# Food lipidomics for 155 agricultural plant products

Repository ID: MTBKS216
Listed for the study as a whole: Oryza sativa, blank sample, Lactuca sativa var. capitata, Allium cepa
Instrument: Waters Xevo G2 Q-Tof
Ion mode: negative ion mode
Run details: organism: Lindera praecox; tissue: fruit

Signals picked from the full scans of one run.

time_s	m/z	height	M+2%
344	795.4008	2.5e2	-
344	745.6282	1.9e2	-
344	885.6502	5.5e2	-
344	681.6163	4.0e2	-
344	320.7172	3.4e2	-
344	1007.7772	3.0e2	-
344	879.7061	3.0e2	-
345	694.4504	7.3e2	-
345	798.6129	6.3e2	-
345	771.3910	5.2e2	-
345	918.7100	5.2e2	-
345	1176.8836	2.8e2	-
345	823.6286	2.2e2	-
345	840.5863	6.8e2	-
345	955.7266	4.1e2	-
345	1029.7253	3.6e2	-
345	793.4431	2.2e2	-
345	1004.7445	2.9e2	-
345	820.6423	4.1e2	-
345	856.6046	3.4e2	-
345	846.6600	3.2e2	-
345	739.4546	1.6e2	-
346	908.6740	7.3e2	-
346	180.8424	6.8e2	-
346	124.0529	3.3e2	-
346	322.7182	3.3e2	-
346	820.6572	3.3e2	-
346	1010.7107	2.2e2	-
346	759.4670	2.1e2	-
346	1003.7542	6.2e2	-
346	1030.6999	6.0e2	-
346	884.6381	4.1e2	-
346	691.4248	1.5e2	-
346	982.7140	4.4e2	-
346	1032.7055	3.1e2	-
346	756.4315	2.3e2	-
346	134.0373	2.0e2	-
346	872.6617	6.0e2	-
346	868.6112	5.8e2	-
346	959.7014	2.0e2	-
347	845.6602	6.1e2	-
347	826.6158	5.4e2	-
347	872.6359	5.3e2	-
347	734.4687	4.0e2	-
347	101.9344	1.9e2	-
347	425.4264	1.9e2	-
347	1543.1634	1.7e2	-
347	969.6568	3.5e2	-
347	674.4852	3.3e2	-
347	802.5567	2.1e2	-
347	982.7266	6.2e2	-
347	981.7191	5.7e2	-
347	886.6485	5.2e2	-
347	725.5107	4.6e2	-
347	106.0429	2.0e2	-
348	142.8812	6.2e2	-
348	968.6688	4.8e2	-
348	144.8843	2.6e2	-
348	699.4925	6.0e2	-
348	320.7170	4.0e2	-
348	885.6644	2.9e2	-
348	856.6230	2.9e2	-
348	858.6629	2.2e2	-
348	137.0080	1.8e2	-
348	1368.9478	1.6e2	-
348	875.6244	2.2e2	-
348	885.6408	1.8e2	-
348	758.4611	4.4e2	-
348	861.6314	3.7e2	-
348	856.6025	2.3e2	-
348	912.6532	1.7e2	-
349	322.7104	3.1e2	-
349	859.6338	5.3e2	-
349	1003.7373	4.9e2	-
349	1074.7299	4.5e2	-
349	1098.7467	6.7e2	-
349	793.4291	4.8e2	-
349	700.5112	2.3e2	-
349	886.6431	6.3e2	-
349	860.6209	3.8e2	-
350	814.6333	2.6e2	-
350	977.7371	5.4e2	-
350	694.4520	5.3e2	-
350	1072.7124	4.2e2	-
350	847.6931	2.8e2	-
350	318.7172	1.6e2	-
351	1193.7236	4.3e2	-
351	951.7267	4.2e2	-
351	861.6128	2.4e2	-
351	134.0340	2.2e2	-
351	1133.7074	3.8e2	-
352	1177.8860	2.1e2	-
352	135.0470	1.5e2	-
352	652.6278	2.7e2	-
352	1147.7179	2.1e2	-
353	763.4476	5.7e2	-
353	698.4836	5.1e2	-
353	1152.9031	3.5e2	-
353	758.4448	3.5e2	-
353	953.7303	3.0e2	-
353	1132.7158	2.7e2	-
353	800.6266	2.6e2	-
353	1151.8806	2.6e2	-
353	739.4564	3.2e2	-
353	1154.8972	2.9e2	-
354	900.7263	3.8e2	-
354	1368.9440	2.4e2	-
354	862.4913	1.6e2	-
354	1366.9067	3.5e2	-
354	847.6647	3.1e2	-
354	322.7110	2.0e2	-
354	136.0473	1.9e2	-
354	731.4351	4.1e2	-
354	721.6173	3.5e2	-
354	781.6116	3.4e2	-
354	769.6548	2.7e2	-
354	780.4797	2.3e2	-
354	1175.8920	1.8e2	-
354	952.7383	5.4e2	-
354	144.8814	3.7e2	-
355	769.4289	4.7e2	-
355	856.6006	4.5e2	-
355	159.9745	2.1e2	-
355	1152.8738	1.6e2	-
355	699.4993	6.4e2	-
355	793.4254	2.6e2	-
355	1012.6613	2.4e2	-
355	1369.9595	1.9e2	-
355	950.6596	1.7e2	-
355	730.6387	6.6e2	-
355	320.7180	4.8e2	-
355	732.6117	3.2e2	-
355	824.6038	3.2e2	-
355	916.6904	3.0e2	-
355	1153.8887	3.0e2	-
355	137.0079	1.6e2	-
355	1013.6938	2.7e2	-
356	670.4505	4.2e2	-
356	1367.9363	3.6e2	-
356	732.4332	1.5e2	-
356	915.6959	5.4e2	-
356	757.6290	5.1e2	-
356	694.4612	5.0e2	-
356	758.6418	4.4e2	-
356	824.6228	3.8e2	-
356	1177.9023	2.9e2	-
356	951.6440	1.8e2	-
357	871.6390	4.8e2	-
357	700.5933	4.3e2	-
357	732.6239	2.5e2	-
357	694.6386	6.3e2	-
357	925.6856	5.9e2	-
357	878.7005	5.0e2	-
357	762.5992	1.8e2	-
357	753.4150	1.6e2	-
358	1510.1339	4.4e2	54
359	888.6839	5.4e2	-
359	741.6528	3.7e2	-
359	935.6251	2.9e2	-
359	872.6493	2.4e2	-
360	299.2029	6.1e2	-
360	978.7583	5.7e2	-
360	848.6874	4.4e2	-
360	187.9403	3.5e2	-
360	670.4602	3.4e2	-
360	1177.8883	6.9e2	-
360	947.7091	2.1e2	-
360	1152.8860	1.9e2	-
361	1128.8918	2.2e2	-
361	1523.1086	2.2e2	-
361	739.4577	2.0e2	-
361	146.8793	1.6e2	-
362	930.7455	2.2e2	-
362	763.4657	1.6e2	-
362	848.6785	5.0e2	-
362	734.4538	4.8e2	-
362	699.4953	4.5e2	-
362	159.9783	3.4e2	-
362	877.6854	3.2e2	-
362	1055.7573	2.0e2	-
363	437.4393	1.9e2	-
363	1499.1048	2.9e2	-
363	1151.8797	2.7e2	-
363	1524.1038	2.6e2	-
363	858.6510	2.3e2	-
363	927.5757	1.7e2	-
364	1153.8952	2.3e2	-
364	926.5620	1.7e2	-
364	734.4693	4.4e2	-
364	911.6266	2.4e2	-
364	924.6262	1.8e2	-
365	886.6722	3.3e2	-
365	829.6428	2.4e2	-
365	101.9346	2.1e2	-
365	769.4328	1.9e2	-
365	180.8408	6.5e2	-
365	756.4340	2.2e2	-
365	1365.9445	1.6e2	-
365	517.4636	5.3e2	-
365	793.4346	2.7e2	-
365	1010.7446	1.6e2	-
365	732.4355	1.7e2	-
365	770.4441	1.5e2	-
366	698.4831	4.5e2	-
366	700.5108	1.5e2	-
366	197.8065	3.4e2	-
366	647.4649	3.4e2	-
366	857.6541	3.3e2	-
366	123.0571	2.0e2	-
367	148.0519	2.4e2	-
367	107.0264	2.2e2	-
367	1099.7446	3.5e2	-
367	794.4555	2.1e2	-
367	144.8804	4.9e2	-
367	856.6372	2.9e2	-
367	715.6434	2.0e2	-
367	735.4627	1.8e2	-
367	759.6417	5.9e2	-
367	758.4645	3.8e2	-
367	734.6246	2.8e2	-
367	195.8130	2.6e2	-
367	732.4463	2.2e2	-
367	733.6178	2.0e2	-
368	1098.7462	7.2e2	-
368	704.6078	5.8e2	-
368	142.8837	3.2e2	-
368	996.7631	2.3e2	-
368	1100.7597	1.8e2	-
368	124.0553	1.8e2	-
368	742.6619	7.2e2	-
368	764.6021	4.1e2	-
368	1195.7281	3.1e2	-
368	732.6365	5.9e2	-
368	109.0399	5.5e2	-
368	696.6522	5.3e2	-
368	1154.9028	4.6e2	-
368	938.5377	3.4e2	-
368	694.4537	6.0e2	-
368	759.6542	5.9e2	-
368	1072.7383	5.7e2	-
368	1075.7455	2.4e2	-
368	758.4549	2.4e2	-
368	1343.9314	2.2e2	-
369	299.2104	5.5e2	-
369	1084.7602	3.7e2	-
369	322.7175	2.8e2	-
369	872.5669	2.4e2	-
369	751.6575	6.9e2	-
369	703.6112	6.1e2	-
369	121.0426	2.4e2	-
369	134.0377	2.4e2	-
369	666.6410	4.7e2	-
369	760.6400	3.7e2	-
369	1073.7257	2.6e2	-
370	901.6748	3.1e2	-
370	898.6793	2.8e2	-
370	979.7599	2.6e2	-
370	847.6761	6.0e2	-
370	724.6508	3.5e2	-
370	755.6521	3.4e2	-
371	771.6518	5.5e2	-
371	754.6653	3.6e2	-
371	744.6382	3.1e2	-
371	1486.1289	2.6e2	-
371	182.8413	2.2e2	-
372	708.6479	3.9e2	-
372	754.6535	6.1e2	-
373	299.2039	6.4e2	-
373	874.6973	6.3e2	-
373	870.6158	5.2e2	-
373	852.6347	4.3e2	-
373	898.6903	2.7e2	-
373	159.9766	2.4e2	-
373	827.6172	2.0e2	-
374	1179.8990	3.3e2	-
374	1181.9327	3.2e2	-
375	1069.7519	4.5e2	-
375	1441.9264	4.6e2	-
375	699.4983	4.2e2	-
375	137.0082	1.8e2	-
376	903.6622	5.8e2	-
376	959.7315	5.6e2	-
376	157.9329	1.7e2	-
376	1369.9382	2.4e2	-
376	731.4352	2.0e2	-
376	878.6448	3.4e2	-
376	1442.8872	4.0e2	-
376	1365.9212	3.2e2	-
376	873.6946	2.4e2	-
376	754.4286	2.4e2	-
377	628.5490	5.3e2	-
377	142.8811	3.6e2	-
377	793.4293	3.2e2	-
377	870.5563	2.8e2	-
377	1179.9100	2.7e2	-
377	1537.1540	2.8e2	-
377	739.4600	2.7e2	-
377	485.2803	2.0e2	-
377	725.5093	1.6e2	-
378	144.8802	5.1e2	-
378	756.4453	4.3e2	-
378	826.6354	2.5e2	-
378	1205.9263	2.8e2	-
378	797.4011	2.0e2	-
378	144.8849	3.8e2	-
378	674.4773	3.2e2	-
378	731.4418	2.2e2	-
378	1156.9354	2.2e2	-
378	734.4589	5.7e2	-
378	453.4509	3.5e2	-
379	180.8424	6.7e2	-
379	902.6742	5.8e2	-
379	1171.7136	6.1e2	-
379	453.4631	4.3e2	-
379	842.5865	2.4e2	-
379	123.0575	2.1e2	-
379	1208.9391	1.6e2	-
379	869.5442	5.5e2	-
379	121.0381	3.3e2	-
379	299.2001	6.5e2	-
379	694.4552	5.3e2	-
379	842.6383	4.9e2	-
379	1050.7324	3.4e2	-
379	878.6585	3.0e2	-
379	1180.9133	2.6e2	-
379	136.0531	2.1e2	-
380	670.4568	4.4e2	-
380	1153.8933	2.8e2	-
380	1110.7326	2.5e2	-
380	1109.7052	3.9e2	-
380	1367.9347	2.2e2	-
380	187.9402	2.1e2	-
380	122.0377	2.0e2	-
380	753.5313	1.6e2	-
381	1096.7534	3.2e2	-
381	101.9326	3.1e2	-
381	674.4900	3.0e2	-
381	732.4454	2.2e2	-
381	876.6681	2.1e2	-
381	1171.7346	4.4e2	-
381	748.6251	3.2e2	-
381	106.0432	2.9e2	-
381	711.6633	2.3e2	-
381	698.4760	7.0e2	-
381	756.4394	4.8e2	-
381	769.4219	3.2e2	-
381	869.5567	2.7e2	-
381	1051.7219	2.0e2	-
382	727.6635	5.7e2	-
382	144.8856	4.2e2	-
382	159.9816	4.0e2	-
382	828.6328	3.3e2	-
382	134.8975	1.7e2	-
382	774.6597	6.2e2	-
382	1155.9120	3.5e2	-
382	871.6526	3.2e2	-
382	795.4003	2.8e2	-
382	142.8842	2.2e2	-
382	1441.9128	4.1e2	-
382	197.8070	2.5e2	-
382	320.7120	2.3e2	-
382	1175.8591	1.6e2	-
382	743.6540	6.7e2	-
382	717.6324	2.3e2	-
382	829.6360	1.9e2	-
383	746.6398	6.6e2	-
383	748.6406	3.4e2	-
383	728.6743	1.7e2	-
383	710.6720	5.1e2	-
383	1179.9199	2.8e2	-
383	729.4134	1.7e2	-
383	755.5555	3.1e2	-
383	739.4523	3.4e2	-
383	1086.7790	2.2e2	-
383	1077.7378	1.6e2	-
384	758.4613	4.6e2	-
384	747.6520	2.9e2	-
384	144.8819	2.8e2	-
384	744.6483	2.6e2	-
384	1311.9854	2.6e2	-
384	1179.9012	2.9e2	-
384	771.3870	2.8e2	-
384	1181.9390	2.6e2	-
384	1076.7484	4.2e2	-
384	871.6580	3.6e2	-
384	130.0357	3.5e2	-
384	159.9734	3.3e2	-
384	1155.9267	2.6e2	-
384	109.0438	4.9e2	-
384	774.6698	3.1e2	-
385	1073.7380	7.3e2	-
385	873.6808	6.6e2	-
385	694.4521	5.4e2	-
385	875.7231	4.6e2	-
385	899.6872	3.6e2	-
385	1197.7319	3.2e2	-
385	1047.7384	3.1e2	-
385	1135.7304	1.6e2	-
385	758.4508	5.6e2	-
385	743.6438	4.8e2	-
